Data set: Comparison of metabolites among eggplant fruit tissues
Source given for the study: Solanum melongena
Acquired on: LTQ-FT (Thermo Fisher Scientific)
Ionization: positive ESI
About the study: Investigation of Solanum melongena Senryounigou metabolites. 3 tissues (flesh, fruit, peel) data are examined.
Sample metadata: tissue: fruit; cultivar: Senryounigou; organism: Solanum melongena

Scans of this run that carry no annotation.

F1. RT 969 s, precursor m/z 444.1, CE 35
<peaks>
398.2,100.0
252.2,57.0
426.2,30.8
270.2,27.2
399.3,23.8
427.1,8.9
253.2,7.3
271.3,4.8
</peaks>

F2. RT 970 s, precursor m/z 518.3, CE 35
<peaks>
500.3,100.0
501.3,64.2
468.3,34.0
483.3,24.0
482.3,21.7
502.3,14.0
450.3,13.5
429.4,12.8
442.4,11.6
486.3,11.3
469.3,9.4
443.4,7.1
444.4,6.7
451.3,5.7
447.2,5.3
411.3,5.1
484.3,4.6
424.3,4.2
430.5,4.1
</peaks>

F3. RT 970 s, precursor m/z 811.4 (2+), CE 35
<peaks>
736.7,100.0
680.1,54.4
737.6,20.9
788.2,18.9
666.2,16.5
1164.6,14.0
681.0,11.6
722.4,9.9
723.4,9.4
1065.6,8.7
1165.6,8.6
1221.6,8.3
1222.6,5.3
1066.6,5.1
789.3,4.6
667.0,4.1
994.2,4.0
</peaks>

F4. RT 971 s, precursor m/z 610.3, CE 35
<peaks>
397.2,100.0
448.2,99.8
398.3,21.1
449.3,20.3
577.3,18.4
195.1,13.0
365.2,10.8
436.2,9.6
368.3,8.8
236.2,8.5
578.4,7.7
437.3,5.4
399.4,4.9
366.3,4.6
</peaks>

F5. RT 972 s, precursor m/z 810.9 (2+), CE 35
<peaks>
737.1,100.0
736.4,98.0
680.1,91.7
788.1,34.0
1164.6,29.1
722.7,28.1
666.2,27.9
1165.6,19.0
681.1,18.4
1065.5,16.0
1221.6,14.2
793.0,11.2
994.6,11.1
793.8,10.4
1222.6,10.3
1066.5,9.8
727.7,9.2
1166.6,8.8
723.6,7.0
738.0,6.2
789.2,6.2
671.3,6.2
995.5,5.9
1358.8,4.6
308.3,4.5
794.7,4.1
728.4,4.0
</peaks>

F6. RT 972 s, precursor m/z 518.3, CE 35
<peaks>
500.3,100.0
501.3,87.0
468.3,39.6
483.3,30.7
482.3,22.5
429.3,17.1
442.3,17.0
486.2,16.9
450.4,15.9
502.4,11.7
469.3,11.5
499.0,9.8
484.4,9.2
444.4,8.8
443.3,8.6
451.4,8.6
424.3,6.1
447.3,5.6
458.5,5.5
325.0,4.7
430.2,4.1
163.1,4.1
</peaks>

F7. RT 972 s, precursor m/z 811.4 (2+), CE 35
<peaks>
736.7,100.0
680.1,53.8
1164.6,17.2
737.7,16.3
788.1,13.4
681.0,13.1
722.6,11.7
666.2,10.8
1165.6,10.0
727.9,7.7
793.7,6.6
1221.7,5.9
1066.6,5.6
1065.6,5.6
</peaks>

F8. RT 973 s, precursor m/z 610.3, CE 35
<peaks>
397.3,100.0
448.3,94.6
449.3,30.4
398.3,27.6
577.3,26.1
195.1,17.0
436.3,15.7
368.4,12.1
365.3,11.4
236.3,9.2
578.4,8.9
592.4,5.6
437.3,5.0
450.4,4.4
</peaks>

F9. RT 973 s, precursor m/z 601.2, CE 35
<peaks>
409.2,100.0
392.2,33.4
410.3,20.6
339.2,10.4
393.3,7.1
</peaks>

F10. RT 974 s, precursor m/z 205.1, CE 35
<peaks>
188.1,100.0
189.1,10.6
</peaks>

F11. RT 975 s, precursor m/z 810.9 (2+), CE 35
<peaks>
736.4,100.0
737.0,91.6
679.9,63.9
680.5,46.6
1164.6,32.9
666.1,29.5
788.1,28.0
1221.6,21.3
1165.6,16.2
1065.6,15.1
722.5,15.0
793.3,12.1
723.3,11.9
789.1,11.0
727.9,9.5
738.0,8.6
666.9,8.4
995.6,8.3
714.0,7.5
1166.6,7.4
994.4,7.4
794.1,7.1
1066.6,7.1
1222.6,7.1
681.6,6.8
727.2,4.1
</peaks>

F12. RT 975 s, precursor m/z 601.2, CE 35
<peaks>
409.2,100.0
392.2,28.0
410.2,18.9
339.1,8.4
393.2,5.8
</peaks>

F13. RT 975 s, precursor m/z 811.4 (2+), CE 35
<peaks>
736.6,100.0
680.7,33.3
679.9,33.1
1164.6,16.1
737.6,13.1
788.5,12.0
722.6,10.1
665.9,9.5
793.6,9.1
787.9,8.3
666.6,7.6
1065.5,7.2
1165.7,6.9
728.0,5.8
1221.6,5.5
1166.7,4.3
</peaks>

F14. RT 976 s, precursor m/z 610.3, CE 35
<peaks>
448.3,100.0
397.3,88.3
449.3,22.0
398.3,21.9
577.3,21.9
195.1,14.4
365.3,10.5
436.2,10.0
368.3,9.2
578.3,7.9
236.1,6.3
396.3,5.4
592.3,4.8
366.3,4.6
</peaks>

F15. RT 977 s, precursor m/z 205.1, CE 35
<peaks>
188.1,100.0
189.2,10.0
</peaks>

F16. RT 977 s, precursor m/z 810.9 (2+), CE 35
<peaks>
736.7,100.0
680.1,65.8
737.6,20.0
1164.6,18.6
666.1,18.3
722.7,14.3
681.1,11.9
1165.6,11.4
788.7,10.0
1065.6,9.7
787.9,8.6
1221.6,8.4
793.2,7.4
727.7,5.2
1066.7,4.9
1222.7,4.6
</peaks>

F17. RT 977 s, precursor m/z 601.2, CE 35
<peaks>
409.2,100.0
392.2,29.2
410.3,21.5
339.1,10.1
393.2,8.8
</peaks>

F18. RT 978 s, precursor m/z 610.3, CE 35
<peaks>
397.2,100.0
448.3,98.7
577.4,24.7
398.3,23.6
449.4,20.8
195.1,15.7
436.2,12.5
368.3,12.4
365.2,10.1
578.4,8.7
236.1,7.7
592.3,4.5
366.2,4.1
</peaks>

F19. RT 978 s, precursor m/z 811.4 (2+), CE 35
<peaks>
736.7,100.0
680.1,51.3
737.6,22.5
1164.6,17.5
722.7,17.2
788.1,15.2
666.2,14.7
793.3,11.9
1165.5,11.2
681.0,9.6
1065.5,7.6
1221.8,7.0
667.2,5.1
788.9,4.4
1166.6,4.3
</peaks>

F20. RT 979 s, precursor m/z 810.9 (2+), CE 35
<peaks>
680.1,100.0
737.1,87.5
736.4,78.2
1164.6,32.8
788.1,30.5
1165.6,25.8
723.2,19.9
665.9,18.8
1221.6,16.3
666.6,14.1
681.0,13.7
722.4,13.4
1065.6,12.3
727.7,11.8
793.2,10.4
789.1,9.4
1222.7,8.7
1066.7,8.6
794.0,8.0
1166.6,7.5
308.3,7.4
994.5,7.3
995.6,6.2
728.4,5.4
738.2,4.1
</peaks>

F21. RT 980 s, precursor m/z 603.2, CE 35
<peaks>
323.2,100.0
585.2,39.0
409.2,36.1
586.3,30.6
324.2,18.1
411.3,15.5
557.2,13.1
410.2,10.0
392.1,9.2
587.3,6.1
295.2,6.0
</peaks>

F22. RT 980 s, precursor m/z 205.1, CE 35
<peaks>
188.1,100.0
189.1,9.7
</peaks>

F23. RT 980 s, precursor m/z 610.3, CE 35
<peaks>
397.3,100.0
448.2,90.2
577.3,27.1
398.3,23.5
449.3,21.0
195.2,15.4
365.3,12.4
436.3,10.9
368.3,9.0
236.3,6.9
578.4,6.8
366.3,4.8
</peaks>

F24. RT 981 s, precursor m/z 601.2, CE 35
<peaks>
409.2,100.0
392.1,32.5
410.2,22.9
339.1,10.7
393.3,6.2
583.3,5.8
581.6,5.1
350.2,4.2
</peaks>

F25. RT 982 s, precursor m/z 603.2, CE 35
<peaks>
323.1,100.0
585.3,38.6
586.3,31.1
324.1,16.1
411.2,14.8
409.2,12.4
557.2,11.2
295.3,7.2
587.3,5.0
</peaks>

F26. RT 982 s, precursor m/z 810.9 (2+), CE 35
<peaks>
736.6,100.0
679.8,31.9
680.5,30.2
1164.6,21.4
737.6,19.1
722.7,17.3
788.2,16.6
665.9,13.3
681.2,13.0
1165.6,12.6
793.2,11.3
666.5,11.1
1221.7,9.1
1065.5,8.5
727.7,6.3
1222.6,6.0
1066.5,5.5
794.1,5.1
994.5,5.0
723.7,4.5
789.1,4.2
1166.7,4.0
</peaks>

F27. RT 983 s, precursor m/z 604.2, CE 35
<peaks>
323.2,100.0
585.2,41.9
586.3,34.7
324.2,20.4
411.2,15.1
587.3,10.1
557.3,9.2
295.2,4.8
558.3,4.3
</peaks>

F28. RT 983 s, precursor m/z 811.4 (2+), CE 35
<peaks>
736.7,100.0
679.9,29.9
680.6,28.2
1164.6,19.2
737.7,17.1
722.6,12.7
787.9,11.6
1165.6,9.5
1065.6,9.2
788.8,9.1
666.6,7.2
1221.7,7.1
665.9,6.7
793.3,6.0
727.7,5.6
723.6,4.5
1222.7,4.2
994.5,4.0
</peaks>

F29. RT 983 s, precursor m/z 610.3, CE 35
<peaks>
397.2,100.0
448.2,92.7
577.3,26.7
449.3,24.4
398.3,24.3
195.2,17.1
436.3,15.2
365.2,15.2
368.3,9.4
578.4,6.4
236.2,5.5
399.4,5.4
592.4,5.3
</peaks>

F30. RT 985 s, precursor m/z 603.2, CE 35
<peaks>
323.1,100.0
585.2,35.9
586.2,29.9
324.1,16.7
411.2,13.8
557.2,9.5
409.2,9.5
587.3,6.7
295.1,6.0
</peaks>
